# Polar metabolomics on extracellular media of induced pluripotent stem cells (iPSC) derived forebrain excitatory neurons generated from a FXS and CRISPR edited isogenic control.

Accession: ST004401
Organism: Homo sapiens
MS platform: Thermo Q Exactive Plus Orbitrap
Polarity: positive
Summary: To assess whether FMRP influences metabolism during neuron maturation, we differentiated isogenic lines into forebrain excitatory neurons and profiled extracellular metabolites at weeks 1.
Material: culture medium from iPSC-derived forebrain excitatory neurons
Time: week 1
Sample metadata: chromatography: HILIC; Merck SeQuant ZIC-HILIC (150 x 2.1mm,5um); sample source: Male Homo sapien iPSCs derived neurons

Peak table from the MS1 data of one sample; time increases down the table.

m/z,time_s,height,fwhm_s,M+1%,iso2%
369.112,300,4.1e5,16,-,-
518.213,300,3.9e5,16,50,-
172.116,300,3.6e5,95,-,-
552.163,300,2.9e5,13,-,-
161.107,300,2.6e5,14,-,-
391.093,300,2.3e5,17,-,-
280.121,301,3.3e5,19,-,-
411.062,301,2.8e5,14,-,-
126.091,301,1.8e5,24,-,-
596.126,301,1.5e5,16,-,-
106.065,301,1.4e5,13,-,-
132.081,301,1.4e5,10,-,-
120.098,302,2.8e5,17,-,-
192.102,302,2.3e5,34,-,-
251.054,302,2.0e5,16,-,-
374.023,302,1.7e5,17,-,-
116.107,302,1.3e5,14,-,-
204.102,302,1.1e5,22,-,-
446.167,304,1.1e5,16,-,-
276.144,305,3.6e5,17,-,-
182.081,305,2.0e5,26,-,-
333.147,305,2.0e5,24,-,-
316.137,307,2.1e5,14,-,-
372.319,307,1.4e5,30,-,-
215.094,307,9.6e4,25,-,-
162.091,307,6.6e4,19,-,-
253.121,308,3.9e5,11,-,-
400.101,308,2.8e5,6,-,-
198.080,308,2.0e5,55,-,-
180.102,308,1.5e5,32,-,-
279.159,308,1.3e5,26,-,-
146.118,308,1.2e5,32,-,-
313.176,308,1.1e5,25,-,-
119.086,308,1.1e5,29,-,-
548.296,308,9.4e4,9,-,-
136.076,310,3.4e5,23,-,-
218.102,310,1.6e5,24,-,-
142.086,310,1.2e5,32,-,-
200.184,310,1.0e5,32,-,-
164.071,310,8.6e4,13,-,-
135.067,310,6.8e4,26,-,-
122.097,311,2.0e5,45,-,-
87.092,311,1.6e5,33,-,-
195.088,311,1.4e5,27,-,-
241.154,311,1.3e5,36,-,-
141.102,311,1.2e5,33,-,-
170.092,311,9.5e4,17,-,-
119.049,311,6.9e4,16,-,-
284.127,311,6.8e4,12,-,-
113.060,311,6.8e4,17,-,-
176.093,311,6.8e4,16,-,-
218.117,311,6.6e4,14,-,-
541.147,311,6.4e4,10,-,-
105.074,311,6.3e4,20,-,-
236.073,312,2.9e5,40,-,-
151.098,312,2.2e5,40,-,-
163.098,312,1.9e5,32,-,-
170.065,312,1.3e5,27,-,-
127.050,312,1.3e5,30,-,-
175.098,312,1.1e5,30,-,-
302.125,312,1.1e5,12,-,-
160.097,312,8.5e4,25,-,-
151.087,312,8.4e4,27,-,-
137.059,312,7.8e4,22,-,-
178.072,312,7.6e4,26,-,-
213.160,312,6.2e4,23,-,-
156.981,312,5.5e4,14,-,-
138.091,312,5.2e4,13,-,-
277.199,314,2.2e5,34,-,-
138.066,314,2.0e5,36,-,-
143.082,314,1.5e5,37,-,-
175.002,314,1.3e5,17,-,-
150.103,314,1.2e5,26,-,-
228.232,314,1.1e5,27,-,-
146.081,314,1.1e5,33,-,-
100.051,314,7.3e4,27,-,-
75.056,314,5.3e4,22,-,-
194.129,314,4.9e4,14,-,-
194.092,314,4.6e4,13,-,-
196.133,314,4.5e4,13,-,-
214.144,314,4.3e4,14,-,-
114.055,315,1.4e5,26,-,-
88.113,315,8.7e4,30,-,-
84.056,315,6.9e4,20,-,-
118.083,315,6.4e4,7,-,-
224.114,315,6.4e4,9,-,-
102.055,315,6.3e4,20,-,-
161.082,315,5.8e4,23,-,-
96.064,315,5.7e4,17,-,-
144.927,315,5.7e4,12,-,-
71.061,315,3.5e4,9,-,-
101.071,317,2.1e5,36,-,-
134.071,317,1.6e5,37,-,-
87.056,317,1.5e5,34,-,-
150.077,317,1.4e5,27,-,-
117.066,317,9.2e4,24,-,-
405.199,317,8.6e4,17,-,-
191.093,317,8.1e4,24,-,-
153.077,317,8.0e4,23,-,-
150.066,317,8.0e4,27,-,-
222.112,317,7.1e4,13,-,-
194.067,317,6.9e4,17,-,-
184.108,317,5.8e4,19,-,-
138.043,317,5.8e4,13,-,-
189.123,317,5.4e4,17,-,-
102.067,317,5.4e4,16,-,-
167.118,317,4.7e4,16,-,-
128.954,318,2.6e5,10,-,-
148.087,318,1.9e5,34,-,-
128.082,318,1.8e5,33,-,-
220.133,318,1.3e5,33,-,-
138.055,318,7.0e4,20,-,-
232.118,318,5.7e4,22,-,-
423.182,318,5.5e4,17,-,-
141.051,318,4.2e4,13,-,-
168.138,320,3.1e5,203,-,-
89.108,320,1.1e5,20,-,-
96.045,320,8.2e4,29,-,-
142.097,320,6.4e4,24,-,-
154.061,320,5.6e4,19,-,-
100.040,320,5.0e4,16,-,-
96.056,320,4.4e4,23,-,-
300.195,320,3.5e4,6,-,-
152.082,321,1.6e5,30,-,-
118.083,321,1.0e5,10,-,-
170.096,321,9.7e4,26,-,-
164.093,321,9.3e4,24,-,-
428.275,321,8.5e4,22,-,-
217.097,321,7.9e4,22,-,-
284.197,321,6.1e4,17,-,-
216.058,321,5.4e4,7,-,-
166.123,321,4.7e4,14,-,-
174.076,323,3.7e5,14,-,-
176.066,323,3.1e5,9,-,-
244.118,323,3.0e5,20,-,-
109.076,323,2.0e5,49,-,-
89.080,323,1.6e5,200,-,-
179.093,323,1.3e5,29,-,-
126.055,323,1.3e5,29,-,-
181.108,323,1.0e5,24,-,-
172.133,323,7.5e4,23,-,-
128.107,323,7.4e4,20,-,-
217.118,323,7.1e4,10,-,-
177.139,323,4.8e4,16,-,-
107.967,323,3.7e4,7,-,-
217.155,324,4.2e5,13,-,-
137.082,324,2.0e5,13,-,-
158.154,324,1.5e5,42,-,-
169.072,324,1.5e5,36,-,-
186.033,324,9.3e4,13,-,-
110.060,324,8.5e4,26,-,-
268.140,324,6.5e4,10,-,-
169.108,324,6.1e4,22,-,-
91.095,324,5.8e4,26,-,-
72.045,324,5.6e4,19,-,-
326.193,324,5.5e4,9,-,-
416.373,324,5.3e4,19,-,-
185.092,324,4.3e4,17,-,-
370.233,325,1.7e5,12,-,-
212.087,325,1.2e5,10,-,-
126.103,325,9.4e4,26,-,-
161.096,325,8.5e4,25,-,-
236.124,325,8.0e4,10,-,-
132.053,325,7.7e4,7,-,-
252.102,325,6.0e4,9,-,-
145.069,325,5.7e4,19,-,-
177.077,325,5.5e4,20,-,-
201.160,325,5.2e4,19,-,-
110.097,325,4.9e4,22,-,-
214.099,327,1.8e5,52,-,-
97.040,327,1.0e5,25,-,-
138.116,327,8.1e4,9,-,-
192.138,327,7.0e4,19,-,-
170.118,327,5.8e4,16,-,-
132.150,327,4.8e4,9,-,-
172.169,327,4.2e4,12,-,-
472.176,328,4.0e5,9,-,-
224.092,328,2.2e5,16,-,-
84.081,328,2.2e5,95,-,-
203.082,328,1.5e5,11,-,-
514.312,328,9.2e4,10,-,-
175.087,328,7.4e4,24,-,-
173.100,328,7.2e4,19,-,-
170.129,328,6.5e4,20,-,-
185.128,328,6.1e4,22,-,-
140.071,328,5.6e4,20,-,-
521.169,330,2.6e5,13,-,-
216.067,330,2.2e5,10,-,-
221.092,330,2.2e5,14,-,-
129.139,330,1.8e5,23,-,-
115.123,330,1.8e5,27,-,-
132.109,330,1.4e5,14,-,-
130.050,330,6.7e4,17,-,-
502.410,330,6.5e4,12,-,-
162.103,330,5.6e4,20,-,-
327.206,331,4.0e5,14,-,-
759.267,331,3.2e5,10,-,-
753.250,331,2.8e5,9,-,-
710.275,331,2.6e5,7,-,-
186.124,331,1.7e5,23,-,-
